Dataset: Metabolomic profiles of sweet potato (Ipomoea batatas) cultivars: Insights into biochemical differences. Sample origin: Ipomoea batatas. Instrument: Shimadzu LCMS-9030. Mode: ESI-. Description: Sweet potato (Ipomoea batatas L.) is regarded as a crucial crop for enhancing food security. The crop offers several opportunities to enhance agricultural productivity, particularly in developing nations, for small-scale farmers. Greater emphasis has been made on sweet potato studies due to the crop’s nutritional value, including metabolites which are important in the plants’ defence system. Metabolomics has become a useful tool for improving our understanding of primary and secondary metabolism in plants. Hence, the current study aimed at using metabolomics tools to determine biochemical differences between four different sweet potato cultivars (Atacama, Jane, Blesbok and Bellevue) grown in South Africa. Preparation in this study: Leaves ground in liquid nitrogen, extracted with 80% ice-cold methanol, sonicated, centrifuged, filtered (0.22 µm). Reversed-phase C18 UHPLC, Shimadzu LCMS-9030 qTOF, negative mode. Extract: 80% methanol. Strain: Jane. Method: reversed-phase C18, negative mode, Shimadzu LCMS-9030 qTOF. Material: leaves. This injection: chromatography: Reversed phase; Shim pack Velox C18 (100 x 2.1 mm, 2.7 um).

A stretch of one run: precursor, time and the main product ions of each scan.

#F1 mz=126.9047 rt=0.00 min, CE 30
peaks <- data.frame(mz_values = c(126.903),
  intensity_values = c(999))

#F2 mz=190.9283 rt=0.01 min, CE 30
peaks <- data.frame(mz_values = c(102.949),
  intensity_values = c(999))

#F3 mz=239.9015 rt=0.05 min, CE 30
peaks <- data.frame(mz_values = c(159.094),
  intensity_values = c(999))

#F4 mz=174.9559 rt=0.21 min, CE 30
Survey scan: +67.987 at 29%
peaks <- data.frame(mz_values = c(118.966),
  intensity_values = c(999))

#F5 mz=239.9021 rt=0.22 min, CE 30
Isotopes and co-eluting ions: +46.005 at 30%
peaks <- data.frame(mz_values = c(128.886),
  intensity_values = c(999))

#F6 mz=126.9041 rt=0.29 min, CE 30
peaks <- data.frame(mz_values = c(126.905),
  intensity_values = c(999))

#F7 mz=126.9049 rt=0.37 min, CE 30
peaks <- data.frame(mz_values = c(126.905),
  intensity_values = c(999))

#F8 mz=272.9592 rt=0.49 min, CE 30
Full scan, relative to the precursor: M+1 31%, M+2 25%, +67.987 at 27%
peaks <- data.frame(mz_values = c(114.988),
  intensity_values = c(999))

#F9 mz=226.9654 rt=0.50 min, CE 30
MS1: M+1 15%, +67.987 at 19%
peaks <- data.frame(mz_values = c(114.988),
  intensity_values = c(999))

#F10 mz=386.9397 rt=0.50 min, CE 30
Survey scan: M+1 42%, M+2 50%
peaks <- data.frame(mz_values = c(114.988, 158.978),
  intensity_values = c(341, 999))

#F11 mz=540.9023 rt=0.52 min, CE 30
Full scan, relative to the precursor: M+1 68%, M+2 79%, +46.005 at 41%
peaks <- data.frame(mz_values = c(114.989, 158.979, 195.356, 244.964),
  intensity_values = c(392, 999, 108, 226))

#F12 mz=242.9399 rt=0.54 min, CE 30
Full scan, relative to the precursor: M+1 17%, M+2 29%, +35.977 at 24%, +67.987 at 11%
peaks <- data.frame(mz_values = c(114.988, 115.329, 130.983),
  intensity_values = c(999, 80, 357))

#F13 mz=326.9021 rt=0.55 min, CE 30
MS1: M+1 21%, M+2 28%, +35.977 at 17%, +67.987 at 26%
peaks <- data.frame(mz_values = c(114.988, 130.983, 158.978),
  intensity_values = c(999, 155, 195))

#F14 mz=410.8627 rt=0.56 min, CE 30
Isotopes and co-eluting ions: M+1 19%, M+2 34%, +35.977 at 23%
peaks <- data.frame(mz_values = c(114.989, 130.982, 158.978),
  intensity_values = c(662, 40, 999))

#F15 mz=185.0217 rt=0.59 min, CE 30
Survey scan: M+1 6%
peaks <- data.frame(mz_values = c(110.984),
  intensity_values = c(999))

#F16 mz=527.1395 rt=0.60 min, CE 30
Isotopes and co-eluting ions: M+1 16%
peaks <- data.frame(mz_values = c(110.985, 152.997, 185.022, 185.105),
  intensity_values = c(130, 48, 999, 25))

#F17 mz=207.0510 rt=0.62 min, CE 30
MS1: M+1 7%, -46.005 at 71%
peaks <- data.frame(mz_values = c(109.029),
  intensity_values = c(999))

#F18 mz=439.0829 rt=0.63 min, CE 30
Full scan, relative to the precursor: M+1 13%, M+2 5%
peaks <- data.frame(mz_values = c(191.020, 369.827),
  intensity_values = c(999, 459))

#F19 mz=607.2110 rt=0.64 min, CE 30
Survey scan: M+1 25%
peaks <- data.frame(mz_values = c(191.056, 191.134, 264.988),
  intensity_values = c(999, 38, 53))

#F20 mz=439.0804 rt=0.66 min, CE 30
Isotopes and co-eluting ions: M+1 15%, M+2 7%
peaks <- data.frame(mz_values = c(191.058),
  intensity_values = c(999))

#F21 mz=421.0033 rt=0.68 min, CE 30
peaks <- data.frame(mz_values = c(111.009, 129.019, 173.010, 191.021, 191.056),
  intensity_values = c(609, 42, 46, 260, 999))

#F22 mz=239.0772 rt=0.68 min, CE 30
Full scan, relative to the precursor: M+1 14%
peaks <- data.frame(mz_values = c(134.370),
  intensity_values = c(999))

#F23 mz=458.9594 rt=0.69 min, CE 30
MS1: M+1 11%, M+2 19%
peaks <- data.frame(mz_values = c(111.008, 191.019, 191.057),
  intensity_values = c(999, 761, 409))

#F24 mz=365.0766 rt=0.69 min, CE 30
peaks <- data.frame(mz_values = c(110.985, 111.008, 185.022, 191.056),
  intensity_values = c(156, 66, 238, 999))

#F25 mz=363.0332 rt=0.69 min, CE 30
peaks <- data.frame(mz_values = c(111.008, 115.003, 133.014, 191.056),
  intensity_values = c(835, 655, 999, 591))

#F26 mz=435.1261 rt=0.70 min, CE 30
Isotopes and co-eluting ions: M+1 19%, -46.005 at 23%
peaks <- data.frame(mz_values = c(191.056),
  intensity_values = c(999))

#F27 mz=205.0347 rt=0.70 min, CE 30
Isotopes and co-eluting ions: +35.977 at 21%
peaks <- data.frame(mz_values = c(111.007),
  intensity_values = c(999))

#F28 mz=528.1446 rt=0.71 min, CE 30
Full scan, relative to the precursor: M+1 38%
peaks <- data.frame(mz_values = c(110.985, 185.022, 186.024, 344.805),
  intensity_values = c(154, 999, 538, 65))

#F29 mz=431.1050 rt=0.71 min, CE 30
peaks <- data.frame(mz_values = c(191.056),
  intensity_values = c(999))

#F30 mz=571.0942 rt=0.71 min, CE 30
peaks <- data.frame(mz_values = c(191.021, 228.976),
  intensity_values = c(299, 999))

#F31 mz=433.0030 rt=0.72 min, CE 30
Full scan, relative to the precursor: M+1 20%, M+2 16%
peaks <- data.frame(mz_values = c(111.008, 191.019, 203.019),
  intensity_values = c(999, 818, 451))

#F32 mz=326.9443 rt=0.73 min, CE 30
peaks <- data.frame(mz_values = c(111.008, 191.055),
  intensity_values = c(999, 496))

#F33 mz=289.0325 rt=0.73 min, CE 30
peaks <- data.frame(mz_values = c(110.023, 191.056),
  intensity_values = c(85, 999))

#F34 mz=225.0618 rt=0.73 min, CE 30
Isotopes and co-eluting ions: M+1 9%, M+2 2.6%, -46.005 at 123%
peaks <- data.frame(mz_values = c(101.023),
  intensity_values = c(999))

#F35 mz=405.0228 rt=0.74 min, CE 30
peaks <- data.frame(mz_values = c(111.008, 125.010, 173.011, 191.024, 191.056, 196.995, 229.057, 301.043),
  intensity_values = c(999, 341, 204, 175, 696, 457, 395, 320))

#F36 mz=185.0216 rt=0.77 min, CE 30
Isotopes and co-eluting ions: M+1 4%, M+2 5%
peaks <- data.frame(mz_values = c(110.985),
  intensity_values = c(999))

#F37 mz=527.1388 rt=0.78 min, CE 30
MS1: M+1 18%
peaks <- data.frame(mz_values = c(110.985, 152.995, 185.022, 185.193),
  intensity_values = c(130, 48, 999, 29))

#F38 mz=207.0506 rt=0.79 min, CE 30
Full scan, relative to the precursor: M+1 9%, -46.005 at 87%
peaks <- data.frame(mz_values = c(101.025),
  intensity_values = c(999))

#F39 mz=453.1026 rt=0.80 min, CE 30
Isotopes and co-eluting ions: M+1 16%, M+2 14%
peaks <- data.frame(mz_values = c(110.985, 317.056, 389.080),
  intensity_values = c(999, 636, 133))

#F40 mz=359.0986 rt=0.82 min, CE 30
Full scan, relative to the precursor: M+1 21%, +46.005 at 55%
peaks <- data.frame(mz_values = c(135.045),
  intensity_values = c(999))

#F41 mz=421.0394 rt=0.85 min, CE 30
peaks <- data.frame(mz_values = c(111.008, 173.008, 191.021, 191.056),
  intensity_values = c(290, 29, 154, 999))

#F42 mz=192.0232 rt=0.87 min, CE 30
peaks <- data.frame(mz_values = c(112.013),
  intensity_values = c(999))

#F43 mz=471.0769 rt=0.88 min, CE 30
peaks <- data.frame(mz_values = c(135.045),
  intensity_values = c(999))

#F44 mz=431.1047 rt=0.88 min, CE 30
peaks <- data.frame(mz_values = c(102.463, 191.058),
  intensity_values = c(331, 999))

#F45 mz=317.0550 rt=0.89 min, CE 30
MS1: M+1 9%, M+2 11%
peaks <- data.frame(mz_values = c(106.981, 122.976, 134.975, 152.986, 164.986, 225.007, 317.057),
  intensity_values = c(313, 302, 443, 632, 999, 573, 848))

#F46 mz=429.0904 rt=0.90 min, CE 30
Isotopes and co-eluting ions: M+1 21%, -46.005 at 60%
peaks <- data.frame(mz_values = c(191.057),
  intensity_values = c(999))

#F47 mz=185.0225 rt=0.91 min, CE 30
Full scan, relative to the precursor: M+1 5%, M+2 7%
peaks <- data.frame(mz_values = c(110.983),
  intensity_values = c(999))

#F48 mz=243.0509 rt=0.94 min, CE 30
peaks <- data.frame(mz_values = c(142.328),
  intensity_values = c(999))

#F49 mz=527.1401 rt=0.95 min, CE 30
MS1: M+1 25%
peaks <- data.frame(mz_values = c(110.985, 185.022, 191.055),
  intensity_values = c(132, 999, 206))

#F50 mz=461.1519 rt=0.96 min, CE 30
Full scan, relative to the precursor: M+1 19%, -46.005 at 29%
peaks <- data.frame(mz_values = c(235.084),
  intensity_values = c(999))

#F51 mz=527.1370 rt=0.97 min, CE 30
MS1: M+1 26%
peaks <- data.frame(mz_values = c(110.984, 185.022, 191.056),
  intensity_values = c(112, 999, 185))

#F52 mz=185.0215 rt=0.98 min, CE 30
peaks <- data.frame(mz_values = c(110.986),
  intensity_values = c(999))

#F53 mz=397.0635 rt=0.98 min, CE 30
peaks <- data.frame(mz_values = c(127.002, 338.685),
  intensity_values = c(999, 604))

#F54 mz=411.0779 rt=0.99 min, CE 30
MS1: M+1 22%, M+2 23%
peaks <- data.frame(mz_values = c(191.056),
  intensity_values = c(999))

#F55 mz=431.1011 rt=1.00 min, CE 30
peaks <- data.frame(mz_values = c(191.056, 193.058),
  intensity_values = c(999, 626))

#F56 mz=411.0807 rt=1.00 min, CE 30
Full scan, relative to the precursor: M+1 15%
peaks <- data.frame(mz_values = c(191.056, 331.068, 391.089),
  intensity_values = c(999, 170, 61))

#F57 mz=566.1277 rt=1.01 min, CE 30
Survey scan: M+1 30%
peaks <- data.frame(mz_values = c(272.089, 334.506),
  intensity_values = c(999, 416))

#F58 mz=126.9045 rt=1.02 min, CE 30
peaks <- data.frame(mz_values = c(126.905),
  intensity_values = c(999))

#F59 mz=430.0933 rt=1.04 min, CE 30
peaks <- data.frame(mz_values = c(191.056, 192.060),
  intensity_values = c(999, 956))

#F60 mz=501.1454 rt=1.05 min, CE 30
peaks <- data.frame(mz_values = c(253.331),
  intensity_values = c(999))

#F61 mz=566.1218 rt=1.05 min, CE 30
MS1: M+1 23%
peaks <- data.frame(mz_values = c(128.033, 143.048, 177.034, 183.077, 306.079),
  intensity_values = c(757, 999, 816, 692, 946))

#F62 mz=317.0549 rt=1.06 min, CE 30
peaks <- data.frame(mz_values = c(317.056),
  intensity_values = c(999))

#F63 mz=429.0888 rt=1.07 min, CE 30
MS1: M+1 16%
peaks <- data.frame(mz_values = c(127.039, 191.056),
  intensity_values = c(34, 999))
